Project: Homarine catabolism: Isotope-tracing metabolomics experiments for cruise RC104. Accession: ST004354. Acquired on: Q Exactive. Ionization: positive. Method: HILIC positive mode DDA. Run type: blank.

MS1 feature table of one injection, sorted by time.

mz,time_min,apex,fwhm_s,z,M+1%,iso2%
434.8120,18.98,7.0e3,134,-,-,-
320.9106,18.98,6.2e3,9,-,-,-
232.1157,18.98,5.8e3,10,-,-,-
175.9522,18.98,4.8e3,20,-,-,-
216.0960,19.01,2.6e4,187,-,-,-
150.0266,19.01,8.1e3,97,-,-,-
264.9092,19.01,7.2e3,109,-,-,-
148.9434,19.01,5.4e3,9,-,-,-
142.9480,19.01,5.2e3,15,-,-,-
141.0220,19.01,5.1e3,19,-,-,-
340.2672,19.03,2.4e4,447,-,-,-
166.0498,19.03,6.0e3,79,-,-,-
134.0964,19.03,5.5e3,13,-,-,-
258.9286,19.03,5.4e3,22,-,-,-
333.0553,19.06,1.2e4,71,-,-,-
123.0554,19.06,8.2e3,79,-,-,-
124.0969,19.06,5.6e3,22,-,-,-
334.0893,19.08,2.2e4,421,-,-,-
213.2814,19.08,7.4e3,29,-,-,-
138.9871,19.08,6.6e3,89,-,-,-
276.8858,19.11,1.1e4,86,-,-,-
214.9021,19.11,7.2e3,8,-,-,-
262.9467,19.11,5.3e3,19,-,-,-
325.9602,19.13,6.2e3,52,-,-,-
102.0553,19.13,6.2e3,7,-,-,-
222.9523,19.13,5.6e3,32,-,-,-
208.1696,19.15,7.1e3,49,-,-,-
142.9962,19.15,5.9e3,12,-,-,-
237.9872,19.15,5.6e3,12,-,-,-
235.9666,19.17,7.9e3,17,-,-,-
399.0270,19.17,6.4e3,25,-,-,-
189.9699,19.17,6.2e3,38,-,-,-
146.9255,19.17,5.6e3,14,-,-,-
339.8696,19.17,5.5e3,16,-,-,-
420.3313,19.17,4.9e3,13,-,-,-
186.1964,19.20,5.6e3,48,-,-,-
76.0763,19.20,4.8e3,10,-,-,-
153.9577,19.22,1.2e4,240,-,-,-
234.1335,19.22,6.6e3,53,-,-,-
298.9469,19.22,5.8e3,23,-,-,-
387.8848,19.22,5.1e3,42,-,-,-
126.0413,19.25,7.3e3,308,-,-,-
268.1541,19.25,5.5e3,19,-,-,-
349.9255,19.27,6.8e3,173,-,-,-
187.1263,19.27,6.5e3,26,-,-,-
222.1123,19.27,6.4e3,102,-,-,-
74.0930,19.27,5.6e3,45,-,-,-
83.0562,19.27,5.5e3,13,-,-,-
160.9013,19.27,5.0e3,19,-,-,-
181.0307,19.29,3.0e4,199,-,-,-
392.8551,19.29,6.9e3,20,-,-,-
168.1576,19.29,4.7e3,23,-,-,-
125.0823,19.32,6.7e3,54,-,-,-
208.1696,19.32,6.0e3,27,-,-,-
303.9025,19.34,2.4e4,511,-,-,-
156.9453,19.34,7.1e3,22,-,-,-
233.1225,19.34,6.3e3,22,-,-,-
263.9435,19.34,5.5e3,14,-,-,-
264.9335,19.34,5.2e3,10,-,-,-
436.3417,19.37,7.7e3,99,-,-,-
228.9510,19.37,7.4e3,56,-,-,-
103.0506,19.37,6.8e3,10,-,-,-
355.3679,19.37,6.2e3,7,-,-,-
240.9186,19.37,5.1e3,10,-,-,-
340.9156,19.39,6.4e3,43,-,-,-
148.9434,19.39,6.0e3,56,-,-,-
149.0597,19.39,5.6e3,10,-,-,-
252.8708,19.42,1.0e4,238,-,-,-
492.3235,19.42,6.4e3,13,-,-,-
247.9065,19.42,6.4e3,23,-,-,-
102.0666,19.42,5.7e3,16,-,-,-
226.0531,19.42,5.4e3,17,-,-,-
127.0979,19.44,7.3e3,41,-,-,-
374.9031,19.44,7.1e3,20,-,-,-
259.9628,19.44,7.0e3,75,-,-,-
130.0975,19.44,6.7e3,49,-,-,-
124.0969,19.44,6.4e3,17,-,-,-
242.9138,19.44,5.8e3,39,-,-,-
425.8577,19.44,5.6e3,46,-,-,-
74.1013,19.44,5.4e3,13,-,-,-
221.9203,19.46,7.0e3,132,-,-,-
83.0659,19.46,6.0e3,7,-,-,-
104.1073,19.46,5.9e3,20,-,-,-
199.1886,19.46,5.1e3,16,-,-,-
258.9286,19.49,5.7e3,37,-,-,-
142.9963,19.51,5.4e3,9,-,-,-
128.1071,19.51,4.9e3,14,-,-,-
267.9762,19.53,6.8e3,124,-,-,-
355.3680,19.53,5.6e3,14,-,-,-
156.1495,19.53,5.5e3,9,-,-,-
146.0367,19.53,5.2e3,34,-,-,-
170.0963,19.53,5.1e3,11,-,-,-
198.1277,19.53,5.1e3,26,-,-,-
102.5359,19.56,7.2e3,22,-,-,-
222.9523,19.56,6.2e3,32,-,-,-
110.0603,19.56,5.2e3,13,-,-,-
190.0498,19.58,6.0e3,17,-,-,-
261.9127,19.58,5.5e3,22,-,-,-
160.1807,19.58,5.4e3,13,-,-,-
88.0881,19.58,5.3e3,21,-,-,-
193.1335,19.61,7.5e3,189,-,-,-
183.0284,19.61,7.4e3,42,-,-,-
262.9094,19.61,6.7e3,152,-,-,-
171.1378,19.61,5.5e3,26,-,-,-
177.9763,19.63,6.9e3,42,-,-,-
179.0636,19.63,6.4e3,170,-,-,-
160.9014,19.63,6.0e3,16,-,-,-
247.9065,19.65,6.4e3,95,-,-,-
213.2816,19.65,5.7e3,14,-,-,-
223.0500,19.65,5.7e3,33,-,-,-
102.0665,19.65,5.5e3,19,-,-,-
409.8803,19.65,5.5e3,13,-,-,-
198.0116,19.65,4.8e3,7,-,-,-
245.0198,19.68,6.7e3,30,-,-,-
184.0373,19.68,6.2e3,76,-,-,-
286.2122,19.68,5.0e3,13,-,-,-
151.0964,19.68,5.0e3,8,-,-,-
521.3580,19.70,5.6e3,49,-,-,-
142.0863,19.70,5.6e3,10,-,-,-
469.8214,19.70,5.3e3,10,-,-,-
152.1280,19.73,5.8e3,9,-,-,-
244.1905,19.75,7.3e3,25,-,-,-
167.1066,19.75,6.1e3,11,-,-,-
359.9218,19.75,6.0e3,8,-,-,-
492.3233,19.75,5.0e3,16,-,-,-
240.9185,19.77,6.2e3,22,-,-,-
123.1169,19.77,5.6e3,17,-,-,-
387.8847,19.77,4.9e3,9,-,-,-
419.9149,19.80,6.4e3,86,-,-,-
146.9254,19.80,6.3e3,52,-,-,-
218.9840,19.80,6.3e3,61,-,-,-
88.0221,19.80,5.8e3,17,-,-,-
137.0501,19.80,5.5e3,14,-,-,-
110.0603,19.80,4.7e3,14,-,-,-
335.9067,19.82,7.5e3,102,-,-,-
299.9430,19.82,7.1e3,59,-,-,-
244.0235,19.82,5.9e3,16,-,-,-
263.9435,19.82,5.6e3,19,-,-,-
106.0528,19.82,5.2e3,17,-,-,-
450.9067,19.84,6.5e3,62,-,-,-
217.9501,19.84,6.3e3,29,-,-,-
274.9438,19.84,5.2e3,9,-,-,-
142.9480,19.84,5.1e3,9,-,-,-
288.9240,19.87,8.1e3,59,-,-,-
117.1024,19.87,7.6e3,52,-,-,-
102.5359,19.87,7.1e3,20,-,-,-
229.9497,19.87,5.7e3,57,-,-,-
109.0763,19.87,5.4e3,46,-,-,-
166.0709,19.90,7.5e3,33,-,-,-
184.9613,19.90,6.1e3,10,-,-,-
145.9342,19.90,5.3e3,43,-,-,-
160.9013,19.92,5.8e3,15,-,-,-
149.0597,19.94,5.7e3,29,-,-,-
273.9638,19.94,5.0e3,36,-,-,-
88.0880,19.94,5.0e3,10,-,-,-
60.0645,19.96,6.9e3,89,-,-,-
123.0489,19.96,4.9e3,17,-,-,-
233.1229,19.96,4.8e3,7,-,-,-
252.1439,19.99,6.3e3,26,-,-,-
375.9250,19.99,5.6e3,20,-,-,-
84.0119,19.99,5.0e3,10,-,-,-
178.9029,20.01,2.6e4,458,-,-,-
223.9865,20.01,8.4e3,62,-,-,-
163.0293,20.01,5.6e3,18,-,-,-
418.8925,20.01,4.9e3,12,-,-,-
152.1280,20.04,6.5e3,33,-,-,-
374.9029,20.09,5.6e3,10,-,-,-
140.0817,20.09,4.9e3,11,-,-,-
264.9335,20.11,7.6e3,79,-,-,-
290.2686,20.11,7.2e3,19,-,-,-
166.0497,20.11,6.1e3,11,-,-,-
215.1454,20.11,5.7e3,14,-,-,-
258.9286,20.13,5.8e3,17,-,-,-
142.1464,20.13,5.6e3,16,-,-,-
392.8551,20.16,6.6e3,40,-,-,-
208.1907,20.16,5.5e3,11,-,-,-
115.9642,20.16,5.3e3,12,-,-,-
240.9185,20.16,4.8e3,13,-,-,-
412.8300,20.18,5.9e3,37,-,-,-
359.9216,20.18,5.2e3,9,-,-,-
318.8425,20.21,7.3e3,114,-,-,-
346.8583,20.21,5.9e3,23,-,-,-
244.0235,20.21,5.8e3,6,-,-,-
108.0559,20.21,4.8e3,9,-,-,-
123.0554,20.23,7.7e3,17,-,-,-
123.0489,20.25,6.3e3,13,-,-,-
156.1495,20.25,6.0e3,44,-,-,-
101.1077,20.28,6.4e3,16,-,-,-
88.0220,20.28,6.2e3,69,-,-,-
340.9156,20.28,5.6e3,24,-,-,-
207.9140,20.28,4.9e3,17,-,-,-
321.9006,20.30,8.4e3,247,-,-,-
178.1226,20.30,8.3e3,179,-,-,-
149.0597,20.30,6.9e3,31,-,-,-
225.0205,20.30,6.9e3,46,-,-,-
208.1696,20.30,5.3e3,35,-,-,-
290.2687,20.33,6.1e3,13,-,-,-
232.1157,20.33,5.3e3,24,-,-,-
206.1021,20.33,5.3e3,15,-,-,-
536.1649,20.33,4.9e3,13,-,-,-
